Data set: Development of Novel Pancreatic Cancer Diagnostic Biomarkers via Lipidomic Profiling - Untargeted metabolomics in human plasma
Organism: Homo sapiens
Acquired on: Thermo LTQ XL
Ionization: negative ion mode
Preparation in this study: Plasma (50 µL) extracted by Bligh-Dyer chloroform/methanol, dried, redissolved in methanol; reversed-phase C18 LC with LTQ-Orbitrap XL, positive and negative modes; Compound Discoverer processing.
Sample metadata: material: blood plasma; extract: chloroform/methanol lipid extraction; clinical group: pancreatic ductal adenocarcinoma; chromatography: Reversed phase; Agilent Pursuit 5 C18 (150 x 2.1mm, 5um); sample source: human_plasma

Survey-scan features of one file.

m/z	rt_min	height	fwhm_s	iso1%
395.258	3.90	1.1e5	2	-
159.102	3.90	6.6e4	32	-
145.087	3.91	6.6e4	11	-
530.300	3.94	1.1e5	12	-
379.232	3.95	1.7e5	3	-
452.276	3.97	8.7e4	2	-
299.258	3.99	2.4e5	28	-
173.118	3.99	1.8e5	115	-
311.258	4.00	7.4e4	10	-
590.344	4.01	1.3e5	4	-
566.344	4.01	8.9e4	4	-
251.147	4.06	2.6e4	2	-
540.329	4.07	3.0e6	7	27
452.276	4.10	3.3e5	5	21
542.334	4.10	1.5e5	7	-
311.258	4.15	6.6e4	2	-
159.102	4.15	6.0e4	4	-
566.344	4.16	1.1e6	5	30
297.242	4.16	2.2e5	5	-
478.292	4.17	1.5e5	4	-
301.216	4.20	2.5e5	4	-
187.133	4.20	9.3e4	11	-
201.149	4.20	8.7e4	14	-
313.238	4.21	1.2e5	5	-
271.227	4.22	9.8e5	4	17
269.211	4.22	1.4e5	6	-
285.242	4.23	2.0e5	26	-
325.274	4.23	1.1e5	21	-
277.216	4.24	2.3e5	3	-
257.211	4.24	1.0e5	21	-
311.258	4.24	9.4e4	13	-
229.180	4.26	1.0e5	21	-
243.196	4.26	9.0e4	21	-
215.164	4.26	6.9e4	13	-
436.282	4.27	1.2e5	3	-
524.334	4.27	9.3e4	4	-
554.344	4.32	9.3e4	3	-
112.985	4.35	4.9e5	19	-
253.216	4.35	1.6e5	3	-
465.338	4.35	9.9e4	6	-
180.973	4.35	9.4e4	8	-
314.277	4.35	8.1e4	8	-
339.289	4.36	1.0e5	19	-
328.293	4.36	7.5e4	9	-
187.097	4.36	7.4e4	8	-
367.320	4.36	7.3e4	3	-
526.349	4.38	1.0e5	3	-
363.208	4.39	2.8e5	4	-
327.232	4.40	1.9e6	4	23
283.242	4.40	1.0e5	3	-
659.548	4.43	9.0e4	5	-
303.232	4.45	1.1e6	4	21
349.262	4.48	7.6e5	3	-
351.259	4.48	2.5e5	3	-
359.290	4.49	5.4e5	3	-
391.261	4.49	4.4e5	3	-
313.273	4.50	4.4e5	25	-
299.258	4.51	3.6e5	6	-
325.263	4.51	1.2e5	4	-
367.320	4.51	1.1e5	4	-
279.232	4.52	2.0e6	4	21
342.309	4.52	1.2e5	6	-
480.308	4.54	3.8e5	4	-
271.227	4.54	9.1e4	13	-
568.359	4.55	9.5e5	5	30
329.248	4.55	2.8e5	4	-
250.144	4.59	5.9e4	5	-
173.118	4.61	1.4e5	9	-
243.196	4.61	7.4e4	4	-
493.370	4.61	6.8e4	4	-
465.302	4.62	1.1e6	6	29
229.180	4.62	9.4e4	10	-
201.149	4.64	8.2e4	9	-
215.165	4.65	6.9e4	7	-
187.133	4.66	8.0e4	3	-
187.108	4.66	7.4e4	3	-
299.258	4.69	3.3e5	6	-
327.289	4.75	5.2e5	13	-
297.243	4.75	3.0e5	6	-
313.274	4.75	2.4e5	13	-
441.393	4.75	2.3e5	3	-
305.247	4.75	2.2e5	3	-
339.289	4.75	1.5e5	11	-
255.232	4.76	7.1e5	3	-
301.237	4.76	1.9e5	2	-
325.274	4.79	6.9e5	5	22
281.248	4.83	4.7e6	4	19
327.253	4.83	9.2e5	4	20
331.263	4.83	5.0e5	3	-
563.503	4.83	2.7e5	3	-
355.320	4.84	5.2e5	13	22
369.336	4.84	4.2e5	12	-
383.352	4.84	2.6e5	14	-
493.334	4.84	2.1e5	3	-
353.305	4.84	1.8e5	11	-
367.320	4.84	1.5e5	12	-
381.336	4.84	1.5e5	12	-
409.367	4.84	1.4e5	4	-
341.305	4.85	5.3e5	12	22
112.985	4.85	5.2e5	27	-
317.224	4.86	3.3e5	5	-
397.367	4.87	3.8e5	5	-
229.180	4.93	1.1e5	13	-
187.126	4.93	1.0e5	20	-
257.211	4.93	9.4e4	16	-
201.149	4.93	9.2e4	10	-
215.165	4.93	8.2e4	9	-
173.118	4.94	1.4e5	10	-
404.311	4.98	1.3e5	4	-
377.293	4.99	1.0e6	5	20
387.321	4.99	5.3e5	5	21
339.289	5.06	7.7e4	4	-
409.310	5.08	1.7e5	4	-
411.383	5.09	1.3e5	6	-
447.359	5.11	1.3e5	4	-
405.313	5.14	5.3e4	4	-
419.328	5.14	5.2e4	5	-
465.303	5.14	4.9e4	4	-
139.007	5.14	4.4e4	6	-
391.297	5.15	4.4e4	4	-
201.149	5.19	5.9e4	4	-
250.144	5.22	6.1e4	13	-
229.175	5.23	7.0e4	2	-
117.019	5.25	5.5e4	11	-
369.299	5.27	7.2e4	5	-
411.382	5.28	1.8e5	12	-
283.263	5.31	4.2e5	5	18
329.268	5.31	9.0e4	4	-
397.367	5.32	1.9e5	13	-
372.302	5.33	1.0e5	3	-
381.336	5.33	8.8e4	9	-
425.399	5.33	8.6e4	9	-
409.367	5.33	6.9e4	6	-
353.305	5.35	1.6e6	5	24
321.279	5.36	1.9e5	8	-
243.159	5.36	8.5e4	13	-
285.243	5.37	9.6e4	17	-
117.019	5.37	7.6e4	6	-
201.113	5.37	6.5e4	8	-
257.211	5.38	1.1e5	9	-
201.142	5.40	9.0e4	3	-
271.227	5.41	9.0e4	21	-
187.102	5.44	9.2e4	5	-
405.313	5.46	9.8e4	5	-
419.328	5.46	7.9e4	6	-
447.359	5.46	6.6e4	6	-
391.297	5.46	5.3e4	7	-
433.343	5.47	7.6e4	6	-
139.007	5.48	8.0e4	26	-
885.545	5.53	1.4e5	10	47
861.546	5.57	3.2e4	5	-
243.186	5.58	3.4e4	4	-
229.180	5.60	4.1e4	6	-
212.978	5.70	2.6e4	3	-
187.126	5.74	5.3e4	17	-
145.087	5.74	3.2e4	18	-
159.102	5.74	2.9e4	18	-
187.097	5.75	5.7e4	17	-
201.141	5.75	5.1e4	14	-
381.336	5.80	4.5e4	4	-
201.149	5.86	4.5e4	4	-
173.118	5.88	8.9e4	24	-
201.121	5.88	4.3e4	4	-
215.165	5.89	4.5e4	4	-
229.144	5.89	4.2e4	16	-
187.102	5.90	8.2e4	9	-
229.175	5.90	7.0e4	18	-
243.166	5.90	6.3e4	24	-
257.199	5.90	6.0e4	16	-
187.133	5.90	5.8e4	9	-
243.196	5.90	5.8e4	24	-
117.019	5.90	5.5e4	23	-
173.082	5.90	5.4e4	17	-
215.128	5.90	4.3e4	15	-
215.154	5.90	4.2e4	16	-
425.398	5.90	3.9e4	41	-
327.289	5.90	3.6e4	55	-
293.175	5.90	3.6e4	52	-
719.584	5.95	4.1e4	3	-
229.172	6.00	6.9e4	6	-
341.305	6.00	3.1e4	35	-
355.320	6.00	3.0e4	9	-
439.414	6.00	2.9e4	6	-
719.531	6.04	1.3e5	6	49
243.159	6.05	4.1e4	29	-
187.133	6.06	6.9e4	10	-
257.211	6.07	5.3e4	15	-
643.552	6.07	4.1e4	5	-
201.113	6.07	3.6e4	6	-
745.547	6.16	1.3e5	7	47
201.149	6.17	5.5e4	6	-
271.227	6.21	5.1e4	42	-
355.320	6.21	2.5e4	13	-
173.118	6.22	1.1e5	43	-
201.144	6.22	6.2e4	30	-
243.191	6.22	5.6e4	39	-
215.159	6.22	5.1e4	28	-
187.130	6.24	7.1e4	17	-
229.180	6.24	6.5e4	11	-
187.097	6.24	4.5e4	33	-
201.113	6.26	2.8e4	3	-
906.611	6.32	2.9e4	3	-
733.547	6.37	5.0e4	7	-
201.113	6.39	2.3e4	9	-
201.149	6.41	6.6e4	16	-
215.128	6.41	2.6e4	4	-
229.180	6.42	6.3e4	17	-
187.133	6.43	7.3e4	16	-
383.351	6.45	2.5e4	4	-
215.164	6.50	4.1e4	9	-
131.071	6.50	2.7e4	20	-
800.541	6.50	2.6e4	4	-
168.989	6.50	1.9e4	36	-
824.540	6.54	5.7e4	7	48
145.087	6.55	4.9e4	44	-
138.019	6.55	3.6e4	31	-
159.102	6.59	4.7e4	43	-
826.556	6.63	2.2e4	4	-
395.388	6.73	1.1e4	6	-
747.562	6.74	3.0e5	8	45
737.533	6.74	1.4e4	6	-
353.341	6.74	1.2e4	6	-
381.372	6.74	1.1e4	6	-
850.557	6.82	7.2e4	7	51
773.578	6.87	1.6e4	5	-
776.541	6.88	2.4e4	6	-
582.508	6.96	2.1e4	5	-
826.556	6.97	1.2e5	7	43
131.071	7.00	6.8e3	5	-
852.572	7.05	8.5e3	6	-
802.556	7.14	1.1e5	13	50
250.144	7.20	1.2e5	34	16
215.164	7.24	2.4e4	11	-
145.087	7.26	2.7e4	10	-
187.097	7.26	1.5e4	11	-
131.071	7.26	1.4e4	11	-
173.118	7.27	6.3e4	9	-
187.133	7.27	3.6e4	8	-
201.149	7.27	3.4e4	11	-
243.190	7.27	2.7e4	8	-
159.102	7.27	2.5e4	10	-
138.019	7.27	2.2e4	8	-
293.174	7.27	1.4e4	5	-
239.066	7.28	1.5e4	14	-
243.166	7.40	2.6e4	6	-
722.509	7.41	1.2e5	6	42
828.572	7.41	4.9e4	19	47
367.357	7.41	2.7e4	8	-
243.195	7.41	2.6e4	6	-
395.388	7.42	5.6e4	12	-
423.419	7.42	4.4e4	11	-
437.434	7.42	3.2e4	10	-
112.985	7.50	6.4e5	8	-
748.525	7.50	9.5e4	8	50
381.372	7.50	7.1e4	11	-
409.403	7.50	4.6e4	11	-
451.450	7.50	2.8e4	9	-
698.510	7.51	4.8e4	4	-
299.258	7.51	3.9e4	13	-
257.211	7.51	3.4e4	19	-
271.227	7.51	3.2e4	19	-
341.304	7.51	3.1e4	13	-
327.289	7.51	3.0e4	13	-
313.274	7.51	2.9e4	13	-
369.336	7.51	2.5e4	10	-
187.097	7.51	2.3e4	15	-
355.320	7.52	2.4e4	13	-
201.149	7.54	2.9e4	12	-
293.175	7.54	2.4e4	8	-
812.577	7.57	2.3e4	5	-
187.129	7.58	3.1e4	11	-
187.133	7.64	2.9e4	6	-
775.593	7.65	5.4e4	8	45
239.066	7.67	1.5e4	41	-
778.556	7.69	1.9e4	6	-
878.585	7.71	1.2e4	3	-
233.154	7.75	6.9e3	5	-
804.573	7.77	1.2e5	12	44
854.588	7.95	4.8e4	10	53
187.133	7.98	3.2e4	22	-
250.144	8.11	1.3e5	45	14
830.588	8.11	1.1e5	12	47
243.191	8.31	4.0e4	21	-
215.160	8.35	4.0e4	12	-
173.092	8.41	1.7e4	4	-
856.603	8.48	4.1e4	14	-
857.607	8.52	1.9e4	8	-
251.147	8.52	1.6e4	7	-
187.133	8.63	6.8e4	35	-
145.087	8.63	5.0e4	50	-
293.175	8.63	2.2e4	51	-
159.102	8.64	4.7e4	50	-
243.196	8.64	4.6e4	11	-
180.972	8.68	1.9e4	12	-
117.056	8.68	1.7e4	13	-
131.071	8.70	2.6e4	50	-
341.305	8.71	1.7e4	34	-
803.625	8.86	3.9e4	10	50
829.640	8.87	1.6e4	18	-
187.133	8.92	5.0e4	6	-
832.603	9.07	4.2e4	13	53
251.147	9.08	1.6e4	14	-
239.066	9.13	1.6e4	25	-
855.656	9.16	3.4e4	13	51
243.196	9.20	3.0e4	17	-
638.570	9.24	2.4e4	7	-
168.989	9.24	2.0e4	37	-
173.118	9.36	1.3e5	67	-
243.192	9.36	5.0e4	4	-
271.227	9.36	4.1e4	66	-
299.258	9.36	3.6e4	68	-
215.164	9.39	5.1e4	16	-
257.211	9.39	5.1e4	64	-
293.175	9.39	2.7e4	65	-
327.289	9.39	2.6e4	65	-
341.305	9.39	2.3e4	24	-
355.320	9.39	1.9e4	12	-
201.149	9.40	6.9e4	66	-
229.180	9.40	6.5e4	64	-
313.274	9.40	3.0e4	66	-
187.133	9.44	8.5e4	33	-
138.019	9.44	3.2e4	129	-
285.242	9.46	4.1e4	64	-
215.160	9.47	4.9e4	36	-
174.956	9.47	2.0e4	6	-
187.097	9.81	3.9e4	65	-
168.989	9.81	2.0e4	8	-
243.191	9.92	5.4e4	44	-
212.978	9.92	2.6e4	225	-
131.071	9.92	2.2e4	9	-
187.133	9.96	7.2e4	31	-
180.972	10.04	5.8e4	56	-
215.164	10.11	4.7e4	11	-
112.985	10.12	3.0e5	62	-
248.960	10.12	4.0e4	52	-
102.957	10.12	3.8e4	56	-
139.007	10.12	2.6e4	50	-
129.976	10.13	3.7e4	30	-
157.012	10.13	2.5e4	14	-
174.956	10.21	3.0e4	24	-
131.071	10.21	2.7e4	9	-
158.978	10.26	2.1e4	16	-
831.655	10.35	2.9e4	16	50
857.671	10.38	5.5e4	18	51
91.004	10.38	1.3e4	12	-
187.133	10.55	5.6e4	10	-
313.273	10.57	2.0e4	18	-
187.097	10.66	2.4e4	17	-
341.305	10.67	1.7e4	4	-
168.989	10.68	1.7e4	15	-
243.196	10.70	3.5e4	22	-
243.191	10.71	3.6e4	13	-
159.102	10.71	2.9e4	14	-
293.175	10.71	1.9e4	14	-
157.011	10.72	1.7e4	8	-
666.601	10.85	4.5e4	14	-
692.617	10.92	6.3e4	12	37
682.588	10.92	6.1e4	9	66
656.572	10.92	4.2e4	11	-
158.998	11.03	2.6e4	4	-
157.011	11.07	2.4e4	17	-
215.165	11.14	3.9e4	27	-
327.289	11.16	2.1e4	6	-
682.588	11.21	2.8e4	6	-
215.164	11.26	3.7e4	5	-
158.978	11.27	2.5e4	6	-
187.097	11.31	3.6e4	52	-
293.175	11.31	2.5e4	48	-
243.191	11.35	4.3e4	45	-
215.160	11.35	4.0e4	15	-
187.133	11.36	6.0e4	33	-
159.102	11.36	3.2e4	18	-
327.289	11.36	2.1e4	19	-
158.978	11.61	2.9e4	8	-
187.130	11.67	5.0e4	23	-
201.145	11.67	4.8e4	13	-
157.011	11.67	2.1e4	11	-
159.102	11.68	2.8e4	14	-
158.978	11.82	3.2e4	12	-
670.588	11.87	5.4e4	12	46
680.617	11.87	2.6e4	7	-
104.954	12.01	2.1e4	27	-
159.102	12.04	3.3e4	20	-
248.960	12.11	6.3e4	51	-
129.976	12.11	6.3e4	48	-
139.007	12.11	3.5e4	54	-
187.107	12.12	2.6e4	16	-
158.998	12.16	3.4e4	20	-
238.931	12.17	2.5e4	35	-
212.979	12.17	2.3e4	70	-
243.196	12.18	4.9e4	35	-
293.175	12.18	2.5e4	53	-
229.180	12.33	5.9e4	129	-
215.164	12.33	4.2e4	57	-
131.071	12.53	2.0e4	14	-
341.305	12.55	1.9e4	14	-
215.160	12.61	4.3e4	14	-
187.133	12.62	6.3e4	70	-
271.227	12.62	3.8e4	126	-
187.097	12.62	3.4e4	40	-
